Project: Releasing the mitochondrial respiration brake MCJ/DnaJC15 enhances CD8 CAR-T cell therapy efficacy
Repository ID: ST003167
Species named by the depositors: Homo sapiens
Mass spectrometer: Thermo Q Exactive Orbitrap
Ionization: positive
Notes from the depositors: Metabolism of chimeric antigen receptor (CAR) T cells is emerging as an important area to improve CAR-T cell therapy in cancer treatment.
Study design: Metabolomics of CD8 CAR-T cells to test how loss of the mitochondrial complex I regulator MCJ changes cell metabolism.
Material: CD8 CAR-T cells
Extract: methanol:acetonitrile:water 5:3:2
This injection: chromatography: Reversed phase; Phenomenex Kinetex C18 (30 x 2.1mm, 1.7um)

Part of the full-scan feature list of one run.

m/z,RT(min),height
135.003,0.13,2.2e6
300.645,0.13,1.4e6
146.165,0.13,1.3e6
291.640,0.13,1.3e6
151.035,0.13,8.8e5
123.040,0.13,3.4e5
425.199,0.13,3.4e5
128.019,0.13,2.5e5
226.951,0.14,3.0e7
158.964,0.14,6.4e6
600.283,0.14,4.7e6
582.273,0.14,3.5e6
242.925,0.14,2.2e6
488.872,0.14,1.6e6
322.887,0.14,1.6e6
294.939,0.14,1.4e6
263.146,0.14,1.3e6
240.967,0.14,1.2e6
403.233,0.14,5.6e5
351.057,0.14,5.4e6
419.044,0.14,3.6e6
90.977,0.14,3.5e6
420.885,0.14,2.5e6
352.898,0.14,2.2e6
219.083,0.14,2.1e6
254.899,0.14,1.7e6
312.858,0.14,1.6e6
487.032,0.14,1.2e6
478.843,0.14,1.1e6
191.077,0.14,1.1e6
232.917,0.14,1.0e6
546.830,0.14,8.5e5
422.882,0.14,7.2e5
480.840,0.14,7.1e5
354.894,0.14,7.0e5
606.786,0.14,5.4e5
544.990,0.14,5.1e5
300.905,0.14,5.1e5
314.855,0.14,4.9e5
426.851,0.14,3.4e5
200.041,0.14,2.8e5
410.856,0.15,2.3e6
232.897,0.15,1.9e6
186.912,0.15,1.6e6
412.853,0.15,1.4e6
611.138,0.15,1.4e6
342.869,0.15,1.3e6
470.812,0.15,1.0e6
536.802,0.15,8.0e5
344.866,0.15,7.8e5
477.003,0.15,7.5e5
538.799,0.15,7.2e5
596.757,0.15,6.7e5
284.910,0.15,4.4e5
370.816,0.15,4.3e5
602.949,0.15,3.7e5
416.822,0.15,3.5e5
438.804,0.15,3.4e5
204.923,0.15,3.3e5
474.780,0.15,3.3e5
472.809,0.15,3.2e5
372.814,0.15,3.0e5
179.090,0.15,3.0e5
413.266,0.15,2.9e5
479.000,0.15,2.6e5
660.909,0.15,2.5e5
604.946,0.15,2.1e5
283.070,0.15,7.2e7
216.923,0.15,1.8e7
299.044,0.15,1.5e7
206.894,0.15,7.9e6
208.891,0.15,5.3e6
244.870,0.15,3.2e6
392.795,0.15,3.1e6
280.092,0.15,3.0e6
543.150,0.15,2.7e6
264.852,0.15,2.7e6
400.827,0.15,2.6e6
266.849,0.15,2.6e6
402.824,0.15,2.6e6
390.798,0.15,2.4e6
302.829,0.15,2.3e6
409.016,0.15,1.7e6
197.101,0.15,1.7e6
460.783,0.15,1.6e6
450.754,0.15,1.6e6
96.922,0.15,1.6e6
140.068,0.15,1.4e6
324.808,0.15,1.4e6
394.793,0.15,1.4e6
304.826,0.15,1.4e6
274.881,0.15,1.2e6
458.786,0.15,1.2e6
332.840,0.15,1.2e6
334.837,0.15,1.2e6
518.741,0.15,1.2e6
468.814,0.15,1.1e6
222.868,0.15,1.1e6
246.868,0.15,1.0e6
452.751,0.15,1.0e6
322.811,0.15,1.0e6
466.974,0.15,1.0e6
448.757,0.15,9.9e5
528.770,0.15,9.7e5
508.712,0.15,9.6e5
559.124,0.15,9.2e5
586.729,0.15,9.0e5
210.888,0.15,8.7e5
268.846,0.15,8.6e5
462.780,0.15,8.4e5
516.744,0.15,8.4e5
404.821,0.15,8.0e5
576.700,0.15,8.0e5
315.017,0.15,7.8e5
520.738,0.15,7.8e5
510.709,0.15,7.7e5
526.773,0.15,7.7e5
468.971,0.15,7.4e5
234.894,0.15,7.4e5
524.933,0.15,7.0e5
224.865,0.15,6.8e5
644.687,0.15,6.7e5
230.938,0.15,6.7e5
148.935,0.15,6.3e5
522.156,0.15,6.2e5
324.096,0.15,6.1e5
578.697,0.15,6.1e5
584.888,0.15,6.1e5
526.930,0.15,5.9e5
654.716,0.15,5.7e5
584.732,0.15,5.6e5
406.793,0.15,5.5e5
534.962,0.15,5.4e5
588.726,0.15,5.4e5
408.770,0.15,5.4e5
411.012,0.15,5.3e5
408.790,0.15,5.2e5
290.876,0.15,5.1e5
362.785,0.15,5.1e5
98.919,0.15,5.0e5
506.715,0.15,5.0e5
360.788,0.15,5.0e5
530.767,0.15,4.9e5
582.891,0.15,4.9e5
626.627,0.15,4.7e5
646.684,0.15,4.6e5
418.798,0.15,4.5e5
416.801,0.15,4.4e5
464.752,0.15,4.4e5
636.656,0.15,4.0e5
652.876,0.15,3.9e5
592.920,0.15,3.8e5
594.917,0.15,3.8e5
466.749,0.15,3.8e5
336.834,0.15,3.8e5
712.675,0.15,3.6e5
278.051,0.15,3.6e5
488.730,0.15,3.5e5
536.959,0.15,3.1e5
570.665,0.15,3.1e5
282.824,0.15,3.0e5
430.772,0.15,3.0e5
476.777,0.15,2.9e5
260.844,0.15,2.9e5
546.689,0.15,2.9e5
112.896,0.15,2.8e5
428.775,0.15,2.8e5
104.992,0.15,2.8e5
330.065,0.15,2.7e5
348.835,0.15,2.7e5
476.759,0.15,2.6e5
564.675,0.15,2.5e5
468.745,0.15,2.4e5
524.707,0.15,2.4e5
214.836,0.15,2.4e5
478.701,0.15,2.3e5
534.736,0.15,2.3e5
451.121,0.15,2.2e5
528.927,0.15,2.1e5
358.999,0.15,2.1e5
261.088,0.16,1.3e8
203.052,0.16,2.7e7
164.930,0.16,2.1e7
104.107,0.16,1.4e7
341.028,0.16,6.2e6
301.141,0.16,4.8e6
219.027,0.16,3.8e6
262.077,0.16,3.7e6
191.040,0.16,3.6e6
382.767,0.16,1.7e6
180.904,0.16,1.5e6
302.114,0.16,1.5e6
384.763,0.16,1.2e6
185.115,0.16,1.1e6
380.770,0.16,1.0e6
440.725,0.16,1.0e6
205.068,0.16,8.6e5
442.722,0.16,8.4e5
140.903,0.16,7.9e5
200.859,0.16,7.4e5
566.671,0.16,5.8e5
326.805,0.16,5.7e5
225.034,0.16,5.5e5
568.668,0.16,5.2e5
500.680,0.16,5.0e5
438.728,0.16,4.9e5
498.684,0.16,4.8e5
272.795,0.16,4.4e5
642.847,0.16,4.4e5
140.082,0.16,4.3e5
357.002,0.16,4.0e5
270.797,0.16,3.7e5
398.741,0.16,3.7e5
414.961,0.16,3.7e5
164.029,0.16,3.6e5
444.719,0.16,3.5e5
238.863,0.16,3.4e5
296.821,0.16,3.3e5
640.850,0.16,3.1e5
386.760,0.16,2.9e5
214.006,0.16,2.7e5
624.630,0.16,2.7e5
414.735,0.16,2.6e5
416.958,0.16,2.5e5
354.780,0.16,2.4e5
388.023,0.16,2.1e5
277.062,0.16,1.5e7
398.987,0.16,3.7e6
254.824,0.16,3.2e6
198.862,0.16,2.5e6
196.865,0.16,2.3e6
456.945,0.16,2.3e6
516.901,0.16,1.5e6
514.904,0.16,1.2e6
574.860,0.16,1.1e6
138.906,0.16,1.1e6
320.036,0.16,8.8e5
244.079,0.16,7.8e5
460.939,0.16,7.4e5
576.856,0.16,7.4e5
690.776,0.16,3.7e5
692.774,0.16,3.4e5
630.821,0.16,3.2e5
578.853,0.16,3.2e5
144.048,0.16,3.1e5
122.071,0.16,2.8e5
274.791,0.16,2.7e5
636.812,0.16,2.7e5
590.833,0.16,2.6e5
437.950,0.16,2.5e5
356.777,0.16,2.3e5
532.875,0.16,2.2e5
472.694,0.16,2.1e5
157.133,0.16,2.1e5
175.119,0.17,8.1e6
256.821,0.17,3.9e6
258.818,0.17,1.9e6
169.058,0.17,1.6e6
430.696,0.17,1.2e6
372.738,0.17,1.1e6
374.735,0.17,1.1e6
432.693,0.17,1.0e6
314.779,0.17,1.0e6
312.782,0.17,7.5e5
490.652,0.17,7.5e5
400.758,0.17,7.3e5
572.862,0.17,7.2e5
518.898,0.17,7.1e5
256.069,0.17,6.6e5
488.654,0.17,6.6e5
632.818,0.17,6.5e5
514.678,0.17,6.4e5
434.690,0.17,6.3e5
634.815,0.17,5.6e5
428.699,0.17,5.4e5
492.649,0.17,5.1e5
516.675,0.17,4.9e5
572.637,0.17,4.8e5
376.732,0.17,4.4e5
342.800,0.17,4.3e5
601.109,0.17,4.1e5
260.815,0.17,4.1e5
377.994,0.17,3.9e5
546.613,0.17,3.8e5
632.593,0.17,3.5e5
512.681,0.17,3.1e5
379.991,0.17,3.1e5
151.048,0.17,3.0e5
158.092,0.17,3.0e5
748.736,0.17,2.9e5
552.877,0.17,2.9e5
630.596,0.17,2.6e5
784.439,0.17,2.6e5
152.032,0.17,2.3e5
460.714,0.17,2.3e5
518.672,0.17,2.2e5
318.773,0.17,2.2e5
388.712,0.17,2.1e5
240.095,0.17,1.0e7
222.889,0.17,3.2e6
298.154,0.17,3.1e6
280.847,0.17,2.1e6
398.761,0.17,1.5e6
338.806,0.17,1.4e6
340.803,0.17,1.4e6
282.844,0.17,1.3e6
396.764,0.17,1.2e6
383.116,0.17,1.2e6
224.886,0.17,1.1e6
456.720,0.17,1.1e6
114.066,0.17,8.8e5
370.741,0.17,7.9e5
458.717,0.17,7.6e5
316.776,0.17,7.4e5
454.723,0.17,6.5e5
482.969,0.17,6.1e5
515.160,0.17,6.0e5
156.077,0.17,5.6e5
598.886,0.17,4.7e5
377.005,0.17,4.5e5
716.801,0.17,4.5e5
600.883,0.17,4.4e5
162.112,0.17,4.4e5
574.634,0.17,4.2e5
658.842,0.17,4.2e5
656.845,0.17,3.6e5
659.067,0.17,3.3e5
578.901,0.17,3.3e5
379.002,0.17,3.1e5
774.759,0.17,2.8e5
576.904,0.17,2.7e5
365.105,0.17,2.6e5
322.033,0.17,2.6e5
598.661,0.17,2.3e5
660.839,0.17,2.3e5
714.803,0.17,2.3e5
728.750,0.17,2.3e5
435.953,0.17,2.2e5
99.091,0.17,2.1e5
636.859,0.17,2.0e5
477.204,0.18,2.3e7
499.186,0.18,1.3e7
130.050,0.18,5.2e6
147.076,0.18,5.0e6
116.070,0.18,2.9e6
460.987,0.18,2.1e6
342.847,0.18,1.2e6
132.077,0.18,1.2e6
518.945,0.18,9.9e5
540.927,0.18,7.7e5
201.087,0.18,7.5e5
462.984,0.18,7.2e5
520.942,0.18,6.7e5
400.806,0.18,5.9e5
306.871,0.18,5.7e5
352.165,0.18,5.5e5
364.829,0.18,5.2e5
148.060,0.18,4.9e5
422.788,0.18,4.7e5
542.924,0.18,4.4e5
482.743,0.18,4.3e5
258.865,0.18,4.2e5
424.784,0.18,3.6e5
480.746,0.18,3.6e5
458.764,0.18,3.1e5
602.927,0.18,3.1e5
460.761,0.18,3.0e5
84.044,0.18,2.9e5
402.803,0.18,2.9e5
441.151,0.18,2.9e5
540.702,0.18,2.5e5
439.994,0.18,2.5e5
425.010,0.18,2.5e5
721.068,0.18,2.5e5
260.862,0.18,2.4e5
484.965,0.18,2.3e5
184.060,0.18,2.1e5
403.028,0.19,6.1e6
737.285,0.19,2.7e6
284.889,0.19,2.4e6
521.168,0.19,1.8e6
663.109,0.19,6.2e5
413.217,0.19,5.1e5
544.969,0.19,4.8e5
580.946,0.19,4.4e5
184.073,0.19,4.3e5
344.844,0.19,4.2e5
320.866,0.19,4.2e5
124.937,0.19,3.6e5
370.175,0.19,2.5e5
419.003,0.19,2.4e5
266.877,0.19,2.2e5
310.999,0.19,2.2e5
200.907,0.19,2.0e5
239.106,0.19,2.1e8
218.113,0.19,8.6e6
142.948,0.19,6.0e6
262.907,0.19,4.1e6
456.212,0.19,3.9e6
382.865,0.19,3.5e6
